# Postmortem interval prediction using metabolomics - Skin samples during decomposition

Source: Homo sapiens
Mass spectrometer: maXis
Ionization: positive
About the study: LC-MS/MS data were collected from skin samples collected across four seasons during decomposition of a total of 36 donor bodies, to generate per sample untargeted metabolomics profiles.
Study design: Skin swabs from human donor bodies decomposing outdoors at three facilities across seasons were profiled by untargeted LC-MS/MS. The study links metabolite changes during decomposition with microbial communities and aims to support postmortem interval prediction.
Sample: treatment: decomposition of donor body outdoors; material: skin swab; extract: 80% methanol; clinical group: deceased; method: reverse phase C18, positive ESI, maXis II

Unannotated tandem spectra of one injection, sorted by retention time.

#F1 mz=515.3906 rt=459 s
515.391/999
513.322/106
239.238/88
191.178/49
257.253/36
453.351/33
339.292/32
88.062/32
203.141/31
371.211/29
237.098/27
477.290/27
245.158/26
240.241/25
427.285/24
495.378/23
121.109/23
495.251/23
305.190/21
477.234/21
317.189/21
238.089/20
245.131/20
473.259/20
177.162/20
85.101/20
192.154/19
203.180/19
258.150/19
377.176/19
513.448/19
456.342/19
233.076/19
503.075/18
225.128/18
263.133/18

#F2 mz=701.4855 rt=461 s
701.479/999
699.465/81
247.178/77
419.234/72
491.319/71
680.445/69
249.191/62
519.189/62
325.207/61
190.099/60
665.538/57
233.072/56
291.048/54
259.193/53
698.607/53
149.068/50
351.300/50
339.033/49
247.060/48
683.386/48
245.035/47
261.121/45
315.174/44
227.087/44
333.175/44
347.073/44
349.063/44
365.038/44
408.083/44
619.442/44
683.504/44
229.051/42
317.217/42
365.137/42
325.115/41
508.389/41

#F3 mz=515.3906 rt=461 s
203.142/999
496.388/870
95.084/831
213.140/811
393.295/683
320.213/594
493.305/594
269.253/554
175.134/534
253.138/534
287.157/534
512.413/534
135.119/524
203.071/514
231.094/514
294.220/514
307.238/495
109.086/485
257.192/485
257.247/485
446.239/485
305.211/475
498.352/475
375.313/455
286.186/435
497.346/435
219.101/425
396.366/415
475.308/415
335.200/396
347.203/396
189.131/386
512.280/386
513.496/386
370.233/376
453.289/366

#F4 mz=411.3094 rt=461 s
411.313/999
348.736/211
237.168/202
373.260/199
265.267/182
299.276/179
203.166/162
357.363/162
143.091/156
111.084/153
206.113/153
227.192/153
329.236/153
240.183/150
263.193/150
296.249/150
257.192/147
187.146/144
379.263/144
285.257/133
409.243/133
409.276/133
99.046/127
409.296/121
105.075/113
255.194/113
393.283/110
125.138/95
391.316/92
393.310/92
307.240/78
198.096/69
409.342/55

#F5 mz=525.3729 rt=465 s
525.372/999
523.362/231
267.119/40
210.086/35
197.095/30
492.354/25
522.369/24
161.136/24
313.263/23
105.042/22
193.049/22
139.140/21
391.288/21
409.320/21
155.110/20
207.103/20
381.161/20
483.291/19
120.043/19
183.110/19
507.434/18
211.060/18
101.059/17
222.199/17
523.242/17
323.086/16
283.237/15
408.486/15
493.295/14
121.973/14
467.222/14
482.321/14
360.142/14
184.106/13
307.161/13
432.312/13

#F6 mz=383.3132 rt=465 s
381.338/999
365.317/975
127.076/845
338.323/833
339.272/833
357.202/820
130.050/773
381.267/702
159.118/690
97.061/678
153.092/678
381.298/642
98.070/618
151.064/618
208.125/583
177.093/571
203.012/571
231.166/571
246.193/571
156.097/547
343.299/547
174.976/535
339.349/511
366.249/500
366.317/488
285.264/464
109.067/452
175.108/452
213.159/440
247.232/428
284.136/416
381.071/416
268.155/404
205.018/381
245.175/381
365.218/381

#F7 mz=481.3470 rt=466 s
481.345/999
465.374/45
479.333/37
311.121/33
241.185/31
173.080/31
152.081/30
425.316/29
478.404/29
233.074/28
171.092/25
321.233/25
180.995/24
265.183/24
283.128/24
426.341/24
441.350/24
85.064/23
389.219/23
437.267/23
189.067/22
275.102/22
479.270/21
417.258/21
442.351/20
479.294/20
439.239/20
465.108/20
189.102/19
443.342/19
478.307/19
135.087/19
308.270/19
151.076/18
223.120/18
233.188/18

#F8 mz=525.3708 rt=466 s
525.365/999
523.352/517
523.301/220
523.250/126
225.116/94
187.152/80
211.092/80
251.060/71
75.021/58
460.377/57
203.097/56
283.147/55
483.316/55
265.213/51
157.106/51
211.068/50
177.058/49
505.393/49
213.142/46
277.115/46
203.183/45
179.079/44
256.216/44
365.132/44
207.105/42
263.058/39
295.197/39
177.135/38
279.192/37
335.252/37
493.340/36
507.370/36
265.133/36
379.279/35
447.323/35
261.259/34

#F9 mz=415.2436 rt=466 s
415.246/999
413.289/704
413.368/469
309.283/424
271.202/348
217.085/272
241.192/272
395.363/261
271.251/254
255.193/246
287.210/242
186.133/238
299.252/231
298.272/220
329.236/220
399.340/220
366.377/216
243.206/204
310.296/204
398.347/201
147.115/193
97.068/189
95.082/185
400.315/185
237.158/182
177.115/178
396.387/178
189.159/170
261.105/166
207.216/151
265.129/151
367.336/151
229.142/132
395.329/129
273.214/106
124.110/68

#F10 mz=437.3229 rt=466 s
437.317/999
311.267/183
324.283/134
435.347/100
435.267/86
192.171/81
171.113/71
435.311/66
107.088/64
125.096/61
183.102/61
204.189/60
313.209/58
422.354/58
157.077/55
217.187/55
180.099/53
399.320/53
375.224/50
121.096/48
295.234/48
378.188/47
181.053/46
203.139/46
173.138/44
135.081/43
294.218/42
99.083/41
282.173/41
302.221/40
198.124/39
161.134/38
160.126/37
287.076/36
356.254/35
245.142/34

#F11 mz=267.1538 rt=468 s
267.152/999
251.195/161
249.137/149
135.110/145
265.106/140
265.246/133
248.247/119
123.113/110
227.131/108
209.107/90
162.088/87
107.077/78
265.135/51
177.915/44
116.143/41

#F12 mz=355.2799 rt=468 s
355.279/999
353.269/308
331.289/273
301.289/170
332.303/159
127.152/157
126.067/133
353.352/124
165.159/115
317.290/109
97.102/106
251.243/106
353.188/102
162.136/97
121.098/95
125.120/91
265.262/89
313.293/84
271.215/78
331.056/78
337.307/77
312.352/75
319.309/75
222.023/73
335.314/67
353.074/58
352.809/51
277.269/49
200.016/31

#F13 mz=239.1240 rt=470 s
163.075/999
164.065/257
117.087/224
105.026/212
162.943/145
164.081/124
239.124/112

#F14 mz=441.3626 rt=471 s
423.360/999
109.087/794
235.185/749
219.177/705
233.092/705
205.154/695
423.323/695
423.265/669
439.313/660
97.069/589
191.164/580
161.141/570
408.374/544
175.153/535
167.109/508
439.282/508
235.155/482
262.099/482
380.276/482
197.129/464
111.118/455
107.061/428
245.180/428
422.333/428
203.184/410
221.155/410
299.195/410
159.118/392
272.203/383
177.128/375
201.143/375
381.326/375
162.133/366
231.174/366
397.350/366
407.344/366

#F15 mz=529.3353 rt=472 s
251.055/999
325.128/436
381.186/393
269.063/330
353.189/270
455.275/258
227.130/245
382.179/238
245.117/220
171.108/204
195.066/200
339.305/189
177.047/182
252.054/175
381.126/166
395.317/162
527.369/155
527.434/150
421.238/146
427.269/144
199.101/141
149.136/139
423.365/139
526.412/135
195.039/130
258.234/130
371.250/130
139.078/128
207.049/126
359.260/121
135.077/119
243.140/119
343.132/119
251.016/117
279.108/117
287.077/117

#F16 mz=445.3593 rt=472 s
443.326/999
273.187/391
163.147/387
443.277/298
316.100/269
427.324/263
111.105/253
442.354/250
249.140/243
107.091/237
163.030/227
238.170/227
248.263/224
340.267/218
219.177/211
179.053/208
389.168/208
111.123/202
192.181/199
121.099/192
429.339/189
313.245/186
233.108/182
262.168/182
371.151/182
123.113/179
251.124/176
141.092/173
191.175/167
205.134/167
393.350/167
429.284/167
131.089/163
303.221/163
202.128/157
175.153/150

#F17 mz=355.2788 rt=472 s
331.300/999
353.262/574
331.272/506
301.256/431
155.147/418
353.322/381
349.324/362
309.320/337
251.176/331
229.183/325
313.271/318
97.097/300
332.927/300
261.263/250
199.170/243
129.067/237
335.323/212
253.277/200
270.841/131
315.084/112
317.010/112

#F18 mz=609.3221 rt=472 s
609.330/999
607.367/192
553.253/161
279.227/123
195.137/120
177.164/115
339.268/113
487.252/111
607.437/110
389.262/108
437.334/106
375.335/103
309.249/101
239.125/99
283.272/96
507.253/96
91.038/94
295.211/93
373.197/93
421.300/91
217.130/89
140.090/87
191.183/87
437.239/87
229.106/86
154.093/84
159.085/84
371.149/84
479.264/84
203.083/82
261.212/82
450.291/82
163.077/81
301.185/79
366.127/79
204.095/77

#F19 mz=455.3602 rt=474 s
455.366/999
453.350/425
326.279/368
173.128/360
295.242/299
95.079/291
453.315/279
161.055/259
171.110/259
437.347/255
316.268/230
182.193/222
183.145/214
410.318/214
241.217/210
252.021/210
272.892/210
175.153/206
311.224/206
435.321/198
131.085/194
235.197/194
437.300/190
168.029/186
191.133/186
273.218/186
133.102/182
229.188/178
355.253/178
414.326/178
131.062/170
247.237/162
165.089/158
395.333/150
381.211/146
391.325/142

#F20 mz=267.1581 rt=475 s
267.155/999
111.119/135
248.180/90
227.134/83
211.112/73
249.178/24

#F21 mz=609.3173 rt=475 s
553.278/999
81.073/967
239.190/956
95.085/870
297.240/849
607.290/763
171.102/741
459.266/741
328.162/677
607.383/655
607.430/655
255.229/644
187.073/623
279.196/612
107.086/601
265.207/569
397.266/569
593.542/569
377.309/537
458.336/537
128.106/526
169.086/526
213.076/516
367.097/516
498.428/516
413.263/494
479.221/494
606.412/494
177.090/483
475.369/483
154.072/473
222.060/473
299.242/473
269.240/451
517.392/451
593.456/451

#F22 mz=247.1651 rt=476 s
124.088/999

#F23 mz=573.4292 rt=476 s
573.430/999
571.371/449
365.138/379
337.097/223
338.114/164
457.358/120
137.137/115
455.314/112
337.038/103
365.089/102
262.113/94
217.141/89
366.173/83
279.245/79
261.135/76
311.080/76
570.494/76
236.998/74
493.312/74
571.476/74
404.164/73
385.153/71
261.104/70
301.207/67
365.042/67
398.239/67
297.177/65
141.055/64
339.107/64
241.135/62
425.324/62
445.297/62
553.404/62
295.188/61
395.205/61
230.120/59

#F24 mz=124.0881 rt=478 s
124.086/999
115.837/145

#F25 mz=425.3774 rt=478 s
408.352/999
243.198/834
217.196/806
229.201/779
233.173/770
367.326/751
409.335/715
187.105/669
251.159/650
423.366/650
423.245/641
269.228/623
165.135/614
309.160/614
293.095/605
245.154/586
247.173/577
175.151/559
379.326/550
180.931/541
205.199/531
177.160/522
255.205/513
258.204/504
191.167/495
423.197/495
109.099/486
173.093/486
173.119/486
180.994/486
181.165/476
423.324/476
288.233/467
243.140/458
145.099/449
203.159/449

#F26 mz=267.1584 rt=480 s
267.155/999
254.206/123
212.110/96
207.067/93
143.081/79
251.200/79
149.120/75
159.121/33

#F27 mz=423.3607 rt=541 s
180.994/999
293.120/528
237.053/432
269.262/321
367.189/307
199.167/257
349.177/246
423.362/228
281.253/225
162.970/218
337.054/218
189.171/189
421.252/189
239.133/185
219.212/168
255.200/168
231.208/157
303.306/157
163.152/139
323.188/136
177.126/132
198.959/128
199.145/128
203.161/128
129.080/125
198.998/125
261.229/125
247.207/121
421.349/118
331.295/114
245.212/111
217.194/107
406.408/107
282.202/96
408.323/89
265.084/78

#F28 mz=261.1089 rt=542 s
261.108/999
243.161/106
217.082/73
199.107/68
219.094/51
227.137/50
187.152/23

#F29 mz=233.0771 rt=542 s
233.079/999
230.142/155
135.110/122

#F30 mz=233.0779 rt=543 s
233.076/999
125.139/186
173.134/103

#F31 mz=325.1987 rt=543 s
325.202/999
159.118/180
251.907/120
136.981/104
231.906/64

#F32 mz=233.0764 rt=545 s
233.077/999
140.589/176

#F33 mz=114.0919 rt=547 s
114.089/999
103.012/112

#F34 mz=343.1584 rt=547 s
163.075/999
164.085/239
105.028/180
341.290/110
163.000/95
135.120/80
283.251/75
163.042/70
260.133/64
341.369/64
249.192/46

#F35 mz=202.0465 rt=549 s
202.049/999
200.977/166
202.108/153

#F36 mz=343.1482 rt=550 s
163.076/999
341.220/210
164.082/191
105.037/150
327.272/114
341.275/106
341.343/106
163.024/77
341.309/75
221.161/71
284.285/71

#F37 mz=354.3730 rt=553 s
354.369/999
295.201/108
153.105/92
161.120/86
338.349/79
256.270/45
115.072/39

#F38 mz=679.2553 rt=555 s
365.132/999
337.103/718
366.137/145
338.110/137
366.088/103
676.608/99
283.255/90
337.062/83
677.523/75
677.629/59
221.116/57
676.563/56
222.155/55
659.458/55
339.293/53
227.198/46
176.080/45
421.357/45
279.893/44
111.119/43
379.236/43
221.169/41
183.084/40
513.141/40
676.461/40
151.102/40
239.152/40
495.235/40
645.420/40
367.113/38
365.188/37
199.160/36
536.375/36
225.137/36
194.156/35
269.184/35

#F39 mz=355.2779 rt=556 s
353.248/999
337.141/880
339.302/694

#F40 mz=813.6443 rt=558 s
813.643/999
811.612/275
284.264/145
233.169/81
810.585/66
810.677/66
177.115/50
283.248/50
309.258/50
557.439/46
680.463/45
231.163/40
244.154/40
456.264/40
646.463/40
243.161/37
636.534/37
362.240/36
223.146/34
99.080/33
359.260/32
809.679/32
310.238/31
621.438/31
795.514/30
133.086/30
275.225/29
283.223/28
362.157/28
755.465/28
757.578/28
211.051/28
505.233/28
618.449/28
658.466/28
680.495/28
